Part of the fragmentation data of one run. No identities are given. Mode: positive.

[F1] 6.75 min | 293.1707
|| m/z || rel. int. ||
|| 62.981 || 74 ||
|| 123.081 || 6 ||
|| 131.005 || 6 ||
|| 138.990 || 9 ||
|| 165.978 || 7 ||
|| 180.998 || 7 ||
|| 183.025 || 6 ||
|| 183.996 || 5 ||
|| 193.007 || 13 ||
|| 204.928 || 9 ||
|| 210.998 || 98 ||
|| 229.029 || 26 ||
|| 232.980 || 7 ||
|| 236.998 || 15 ||
|| 245.958 || 6 ||
|| 251.085 || 7 ||
|| 255.007 || 88 ||
|| 293.173 || 100 ||

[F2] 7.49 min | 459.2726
|| m/z || rel. int. ||
|| 91.055 || 7 ||
|| 121.013 || 46 ||
|| 122.013 || 8 ||
|| 137.008 || 40 ||
|| 153.004 || 22 ||
|| 155.019 || 22 ||
|| 171.014 || 95 ||
|| 172.014 || 8 ||
|| 222.064 || 14 ||
|| 263.129 || 20 ||
|| 279.122 || 9 ||
|| 281.139 || 20 ||
|| 297.133 || 15 ||
|| 299.149 || 100 ||
|| 300.152 || 26 ||
|| 301.148 || 12 ||
|| 315.144 || 10 ||
|| 459.274 || 17 ||

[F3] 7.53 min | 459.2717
|| m/z || rel. int. ||
|| 91.055 || 8 ||
|| 121.014 || 46 ||
|| 122.014 || 4 ||
|| 137.009 || 38 ||
|| 153.004 || 24 ||
|| 155.019 || 22 ||
|| 157.061 || 5 ||
|| 171.014 || 85 ||
|| 222.064 || 10 ||
|| 241.003 || 8 ||
|| 263.128 || 17 ||
|| 279.125 || 8 ||
|| 281.139 || 25 ||
|| 297.135 || 13 ||
|| 299.150 || 100 ||
|| 301.148 || 7 ||
|| 315.143 || 8 ||
|| 459.274 || 15 ||

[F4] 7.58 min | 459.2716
|| m/z || rel. int. ||
|| 91.055 || 8 ||
|| 121.014 || 48 ||
|| 137.008 || 37 ||
|| 153.003 || 25 ||
|| 155.020 || 18 ||
|| 171.014 || 82 ||
|| 203.125 || 5 ||
|| 222.064 || 16 ||
|| 241.003 || 6 ||
|| 259.013 || 5 ||
|| 263.128 || 20 ||
|| 279.124 || 9 ||
|| 281.139 || 23 ||
|| 282.141 || 7 ||
|| 297.134 || 13 ||
|| 299.150 || 100 ||
|| 315.146 || 8 ||
|| 459.275 || 17 ||

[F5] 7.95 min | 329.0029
|| m/z || rel. int. ||
|| 56.965 || 5 ||
|| 95.086 || 2 ||
|| 98.984 || 100 ||
|| 100.989 || 2 ||
|| 116.995 || 16 ||
|| 149.023 || 5 ||
|| 160.991 || 4 ||
|| 174.993 || 5 ||
|| 179.001 || 3 ||
|| 197.012 || 3 ||
|| 204.982 || 5 ||
|| 215.022 || 6 ||
|| 222.991 || 10 ||
|| 241.002 || 24 ||
|| 259.013 || 16 ||
|| 268.263 || 3 ||

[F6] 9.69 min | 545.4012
|| m/z || rel. int. ||
|| 62.982 || 2 ||
|| 210.998 || 46 ||
|| 212.000 || 5 ||
|| 229.009 || 2 ||
|| 545.403 || 100 ||

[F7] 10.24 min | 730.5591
|| m/z || rel. int. ||
|| 89.060 || 1 ||
|| 133.086 || 1 ||
|| 177.112 || 1 ||
|| 184.074 || 1 ||
|| 210.998 || 3 ||
|| 232.980 || 13 ||
|| 233.983 || 1 ||
|| 250.989 || 4 ||
|| 399.007 || 7 ||
|| 400.010 || 1 ||
|| 406.328 || 3 ||
|| 428.338 || 2 ||
|| 446.347 || 1 ||
|| 502.352 || 1 ||
|| 520.362 || 1 ||
|| 575.505 || 1 ||
|| 730.562 || 100 ||

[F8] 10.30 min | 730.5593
|| m/z || rel. int. ||
|| 89.060 || 2 ||
|| 133.086 || 2 ||
|| 184.072 || 2 ||
|| 189.015 || 1 ||
|| 210.998 || 4 ||
|| 232.980 || 17 ||
|| 250.990 || 5 ||
|| 399.005 || 10 ||
|| 400.010 || 1 ||
|| 406.329 || 1 ||
|| 428.335 || 1 ||
|| 446.347 || 1 ||
|| 502.351 || 1 ||
|| 520.367 || 1 ||
|| 575.505 || 1 ||
|| 730.562 || 100 ||

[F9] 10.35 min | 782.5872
|| m/z || rel. int. ||
|| 144.102 || 1 ||
|| 160.097 || 1 ||
|| 184.073 || 2 ||
|| 189.015 || 1 ||
|| 210.997 || 1 ||
|| 232.980 || 1 ||
|| 274.166 || 1 ||
|| 371.013 || 1 ||
|| 389.016 || 1 ||
|| 456.368 || 1 ||
|| 478.356 || 1 ||
|| 504.370 || 1 ||
|| 520.472 || 1 ||
|| 522.385 || 1 ||
|| 528.391 || 1 ||
|| 780.579 || 8 ||
|| 782.593 || 100 ||

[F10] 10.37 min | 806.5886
|| m/z || rel. int. ||
|| 184.073 || 2 ||
|| 210.997 || 1 ||
|| 232.979 || 1 ||
|| 502.351 || 1 ||
|| 504.369 || 2 ||
|| 522.377 || 1 ||
|| 701.513 || 1 ||
|| 804.576 || 1 ||
|| 806.594 || 100 ||

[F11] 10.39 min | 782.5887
|| m/z || rel. int. ||
|| 59.073 || 2 ||
|| 184.074 || 3 ||
|| 189.016 || 1 ||
|| 210.998 || 1 ||
|| 332.170 || 1 ||
|| 344.243 || 1 ||
|| 389.020 || 1 ||
|| 456.371 || 1 ||
|| 478.355 || 1 ||
|| 480.365 || 1 ||
|| 496.361 || 1 ||
|| 522.381 || 1 ||
|| 528.386 || 1 ||
|| 780.577 || 3 ||
|| 782.593 || 100 ||

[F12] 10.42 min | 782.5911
|| m/z || rel. int. ||
|| 59.073 || 1 ||
|| 100.112 || 1 ||
|| 144.102 || 1 ||
|| 160.097 || 1 ||
|| 184.073 || 2 ||
|| 189.014 || 1 ||
|| 210.998 || 1 ||
|| 332.175 || 1 ||
|| 478.352 || 1 ||
|| 496.366 || 1 ||
|| 504.365 || 1 ||
|| 522.377 || 1 ||
|| 528.389 || 1 ||
|| 584.456 || 1 ||
|| 671.499 || 1 ||
|| 780.573 || 1 ||
|| 782.593 || 100 ||

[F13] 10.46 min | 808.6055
|| m/z || rel. int. ||
|| 184.073 || 1 ||
|| 210.998 || 1 ||
|| 232.979 || 1 ||
|| 399.005 || 2 ||
|| 504.366 || 2 ||
|| 505.374 || 1 ||
|| 522.377 || 2 ||
|| 806.592 || 30 ||
|| 808.607 || 100 ||

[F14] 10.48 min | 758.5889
|| m/z || rel. int. ||
|| 89.060 || 1 ||
|| 133.085 || 1 ||
|| 184.072 || 2 ||
|| 210.998 || 1 ||
|| 406.329 || 1 ||
|| 456.369 || 1 ||
|| 756.577 || 4 ||
|| 758.593 || 100 ||

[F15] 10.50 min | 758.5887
|| m/z || rel. int. ||
|| 133.085 || 1 ||
|| 184.073 || 1 ||
|| 210.997 || 1 ||
|| 456.367 || 1 ||
|| 474.377 || 1 ||
|| 502.353 || 1 ||
|| 653.515 || 1 ||
|| 756.577 || 3 ||
|| 758.593 || 100 ||

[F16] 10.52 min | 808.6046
|| m/z || rel. int. ||
|| 58.065 || 1 ||
|| 184.074 || 1 ||
|| 210.999 || 1 ||
|| 232.979 || 1 ||
|| 310.924 || 1 ||
|| 399.005 || 1 ||
|| 504.370 || 2 ||
|| 522.381 || 2 ||
|| 703.524 || 1 ||
|| 806.594 || 7 ||
|| 808.609 || 100 ||

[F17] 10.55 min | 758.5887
|| m/z || rel. int. ||
|| 133.086 || 1 ||
|| 144.102 || 1 ||
|| 184.073 || 1 ||
|| 210.998 || 1 ||
|| 406.328 || 1 ||
|| 456.365 || 1 ||
|| 474.377 || 1 ||
|| 502.352 || 1 ||
|| 653.510 || 1 ||
|| 756.583 || 1 ||
|| 758.593 || 100 ||

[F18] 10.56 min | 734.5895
|| m/z || rel. int. ||
|| 89.059 || 1 ||
|| 133.086 || 1 ||
|| 184.074 || 1 ||
|| 210.998 || 2 ||
|| 232.979 || 8 ||
|| 233.982 || 1 ||
|| 250.990 || 1 ||
|| 399.005 || 2 ||
|| 456.366 || 1 ||
|| 507.367 || 1 ||
|| 731.565 || 1 ||
|| 732.577 || 23 ||
|| 734.593 || 100 ||

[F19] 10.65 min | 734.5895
|| m/z || rel. int. ||
|| 89.059 || 1 ||
|| 133.085 || 1 ||
|| 184.074 || 1 ||
|| 210.999 || 1 ||
|| 232.980 || 7 ||
|| 233.985 || 1 ||
|| 250.991 || 1 ||
|| 269.138 || 1 ||
|| 373.307 || 1 ||
|| 387.324 || 1 ||
|| 393.296 || 1 ||
|| 399.007 || 4 ||
|| 400.009 || 1 ||
|| 474.378 || 1 ||
|| 495.151 || 1 ||
|| 507.366 || 11 ||
|| 732.576 || 5 ||
|| 734.594 || 100 ||

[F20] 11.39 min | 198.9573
|| m/z || rel. int. ||
|| 45.988 || 2 ||
|| 46.996 || 4 ||
|| 61.011 || 99 ||
|| 62.018 || 69 ||
|| 64.014 || 2 ||
|| 73.029 || 4 ||
|| 103.022 || 12 ||
|| 106.949 || 80 ||
|| 108.947 || 100 ||
|| 118.044 || 3 ||
|| 136.940 || 2 ||
|| 154.952 || 5 ||
|| 156.950 || 9 ||
|| 181.939 || 3 ||
|| 183.938 || 6 ||
|| 196.963 || 26 ||
|| 198.961 || 34 ||

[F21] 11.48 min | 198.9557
|| m/z || rel. int. ||
|| 46.996 || 3 ||
|| 61.011 || 100 ||
|| 62.018 || 58 ||
|| 64.014 || 3 ||
|| 71.049 || 2 ||
|| 73.028 || 5 ||
|| 75.027 || 2 ||
|| 103.021 || 6 ||
|| 106.949 || 81 ||
|| 108.947 || 100 ||
|| 154.952 || 6 ||
|| 156.951 || 10 ||
|| 196.962 || 29 ||

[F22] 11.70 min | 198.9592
|| m/z || rel. int. ||
|| 46.995 || 5 ||
|| 61.011 || 98 ||
|| 62.019 || 69 ||
|| 64.014 || 5 ||
|| 73.028 || 5 ||
|| 103.021 || 10 ||
|| 106.949 || 86 ||
|| 108.947 || 100 ||
|| 154.952 || 6 ||
|| 156.950 || 8 ||
|| 158.153 || 2 ||
|| 181.939 || 4 ||
|| 183.937 || 4 ||
|| 196.963 || 28 ||
|| 198.960 || 42 ||

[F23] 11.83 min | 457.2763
|| m/z || rel. int. ||
|| 74.097 || 1 ||
|| 89.060 || 1 ||
|| 100.075 || 1 ||
|| 210.998 || 1 ||
|| 293.172 || 1 ||
|| 455.334 || 1 ||
|| 457.277 || 100 ||

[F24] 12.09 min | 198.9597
|| m/z || rel. int. ||
|| 46.995 || 4 ||
|| 61.011 || 100 ||
|| 64.015 || 3 ||
|| 73.029 || 4 ||
|| 103.021 || 6 ||
|| 106.949 || 78 ||
|| 108.947 || 91 ||
|| 118.044 || 3 ||
|| 154.953 || 5 ||
|| 156.950 || 7 ||
|| 181.939 || 2 ||
|| 183.937 || 4 ||
|| 196.963 || 22 ||
|| 198.960 || 40 ||

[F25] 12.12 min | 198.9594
|| m/z || rel. int. ||
|| 46.995 || 5 ||
|| 61.011 || 100 ||
|| 63.006 || 6 ||
|| 73.028 || 6 ||
|| 103.021 || 6 ||
|| 106.949 || 69 ||
|| 108.947 || 88 ||
|| 118.044 || 2 ||
|| 136.942 || 3 ||
|| 154.952 || 5 ||
|| 156.950 || 8 ||
|| 183.937 || 4 ||
|| 196.963 || 23 ||
|| 198.960 || 37 ||

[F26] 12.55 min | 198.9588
|| m/z || rel. int. ||
|| 46.995 || 6 ||
|| 61.011 || 100 ||
|| 62.019 || 67 ||
|| 64.014 || 3 ||
|| 73.029 || 5 ||
|| 103.022 || 8 ||
|| 106.949 || 84 ||
|| 108.947 || 92 ||
|| 118.044 || 2 ||
|| 136.943 || 4 ||
|| 154.952 || 7 ||
|| 156.950 || 8 ||
|| 181.939 || 3 ||
|| 183.937 || 4 ||
|| 196.963 || 28 ||
|| 198.961 || 43 ||

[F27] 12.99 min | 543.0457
|| m/z || rel. int. ||
|| 45.034 || 4 ||
|| 62.982 || 5 ||
|| 89.060 || 11 ||
|| 119.052 || 2 ||
|| 133.086 || 10 ||
|| 177.112 || 5 ||
|| 196.963 || 2 ||
|| 198.961 || 2 ||
|| 210.997 || 100 ||
|| 212.001 || 8 ||
|| 229.008 || 3 ||
|| 327.202 || 3 ||

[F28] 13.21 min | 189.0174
|| m/z || rel. int. ||
|| 57.070 || 3 ||
|| 64.927 || 4 ||
|| 105.069 || 2 ||
|| 121.028 || 18 ||
|| 123.965 || 15 ||
|| 131.164 || 4 ||
|| 149.023 || 100 ||
|| 167.033 || 9 ||
|| 174.104 || 2 ||
|| 187.228 || 4 ||

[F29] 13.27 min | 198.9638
|| m/z || rel. int. ||
|| 46.995 || 5 ||
|| 61.011 || 97 ||
|| 64.014 || 5 ||
|| 71.049 || 3 ||
|| 73.029 || 5 ||
|| 103.021 || 9 ||
|| 106.949 || 74 ||
|| 108.947 || 100 ||
|| 118.045 || 2 ||
|| 134.943 || 2 ||
|| 154.952 || 6 ||
|| 156.951 || 8 ||
|| 181.940 || 3 ||
|| 183.938 || 4 ||
|| 196.964 || 27 ||
|| 198.961 || 36 ||

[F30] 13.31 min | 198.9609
|| m/z || rel. int. ||
|| 46.995 || 6 ||
|| 61.011 || 100 ||
|| 64.015 || 4 ||
|| 71.050 || 3 ||
|| 73.028 || 4 ||
|| 103.021 || 6 ||
|| 106.949 || 73 ||
|| 108.947 || 97 ||
|| 109.950 || 2 ||
|| 118.045 || 3 ||
|| 154.952 || 5 ||
|| 156.951 || 7 ||
|| 181.940 || 2 ||
|| 183.937 || 3 ||
|| 196.963 || 22 ||
|| 198.961 || 37 ||

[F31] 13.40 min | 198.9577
|| m/z || rel. int. ||
|| 45.987 || 3 ||
|| 46.995 || 3 ||
|| 61.011 || 87 ||
|| 64.014 || 3 ||
|| 71.049 || 2 ||
|| 73.029 || 6 ||
|| 75.026 || 2 ||
|| 103.021 || 5 ||
|| 106.949 || 71 ||
|| 108.947 || 100 ||
|| 118.045 || 2 ||
|| 154.953 || 5 ||
|| 156.950 || 7 ||
|| 181.939 || 3 ||
|| 183.936 || 4 ||
|| 196.963 || 22 ||
|| 198.961 || 35 ||

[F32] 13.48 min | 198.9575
|| m/z || rel. int. ||
|| 46.996 || 7 ||
|| 61.011 || 85 ||
|| 62.019 || 64 ||
|| 63.026 || 3 ||
|| 73.029 || 5 ||
|| 75.027 || 2 ||
|| 103.022 || 7 ||
|| 106.949 || 85 ||
|| 108.947 || 100 ||
|| 154.953 || 5 ||
|| 156.951 || 6 ||
|| 183.937 || 4 ||
|| 196.963 || 22 ||
|| 198.961 || 39 ||

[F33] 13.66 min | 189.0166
|| m/z || rel. int. ||
|| 65.038 || 3 ||
|| 81.070 || 2 ||
|| 91.054 || 2 ||
|| 121.029 || 10 ||
|| 123.965 || 6 ||
|| 149.024 || 100 ||
|| 150.027 || 14 ||
|| 167.034 || 8 ||
|| 187.226 || 4 ||

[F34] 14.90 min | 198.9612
|| m/z || rel. int. ||
|| 46.996 || 6 ||
|| 61.011 || 79 ||
|| 62.019 || 53 ||
|| 71.049 || 3 ||
|| 73.029 || 4 ||
|| 103.022 || 8 ||
|| 106.949 || 70 ||
|| 108.947 || 100 ||
|| 118.045 || 3 ||
|| 136.943 || 2 ||
|| 154.953 || 4 ||
|| 156.951 || 9 ||
|| 183.938 || 3 ||
|| 196.963 || 24 ||
|| 198.961 || 35 ||

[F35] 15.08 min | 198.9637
|| m/z || rel. int. ||
|| 45.988 || 2 ||
|| 46.996 || 6 ||
|| 61.011 || 89 ||
|| 62.019 || 64 ||
|| 64.014 || 3 ||
|| 71.049 || 4 ||
|| 73.028 || 5 ||
|| 103.022 || 5 ||
|| 106.949 || 78 ||
|| 108.947 || 100 ||
|| 118.045 || 3 ||
|| 136.942 || 2 ||
|| 154.953 || 4 ||
|| 156.951 || 9 ||
|| 181.940 || 3 ||
|| 183.938 || 4 ||
|| 196.963 || 25 ||
|| 198.961 || 41 ||

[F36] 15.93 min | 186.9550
|| m/z || rel. int. ||
|| 56.965 || 2 ||
|| 65.039 || 2 ||
|| 84.960 || 5 ||
|| 93.990 || 3 ||
|| 102.995 || 6 ||
|| 112.000 || 9 ||
|| 116.013 || 3 ||
|| 121.028 || 14 ||
|| 130.010 || 19 ||
|| 139.015 || 44 ||
|| 149.023 || 100 ||
|| 151.025 || 3 ||
|| 165.982 || 2 ||
|| 167.033 || 7 ||

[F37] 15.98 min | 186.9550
|| m/z || rel. int. ||
|| 65.038 || 4 ||
|| 84.960 || 10 ||
|| 93.989 || 5 ||
|| 102.994 || 7 ||
|| 111.999 || 9 ||
|| 116.012 || 4 ||
|| 121.005 || 17 ||
|| 130.010 || 31 ||
|| 137.987 || 3 ||
|| 139.016 || 66 ||
|| 142.019 || 4 ||
|| 142.966 || 3 ||
|| 148.020 || 3 ||
|| 149.023 || 100 ||
|| 150.026 || 3 ||
|| 151.024 || 3 ||
|| 165.983 || 4 ||
|| 167.034 || 6 ||

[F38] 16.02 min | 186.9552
|| m/z || rel. int. ||
|| 56.965 || 3 ||
|| 84.960 || 16 ||
|| 102.994 || 10 ||
|| 111.999 || 12 ||
|| 114.972 || 4 ||
|| 121.005 || 13 ||
|| 126.969 || 4 ||
|| 130.010 || 33 ||
|| 131.975 || 6 ||
|| 137.987 || 6 ||
|| 139.016 || 81 ||
|| 142.021 || 4 ||
|| 142.966 || 4 ||
|| 148.020 || 4 ||
|| 149.023 || 100 ||
|| 153.026 || 4 ||
|| 165.982 || 6 ||
|| 167.036 || 7 ||

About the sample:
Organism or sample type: Taonia atomaria
Instrument: LCMS-qTOF
Preparation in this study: Algal surface extracted for 5 seconds with methanol; analysed by LC-qTOF mass spectrometry.
Sample: extract: methanol, 5 s surface rinse; material: algal surface extract
Study: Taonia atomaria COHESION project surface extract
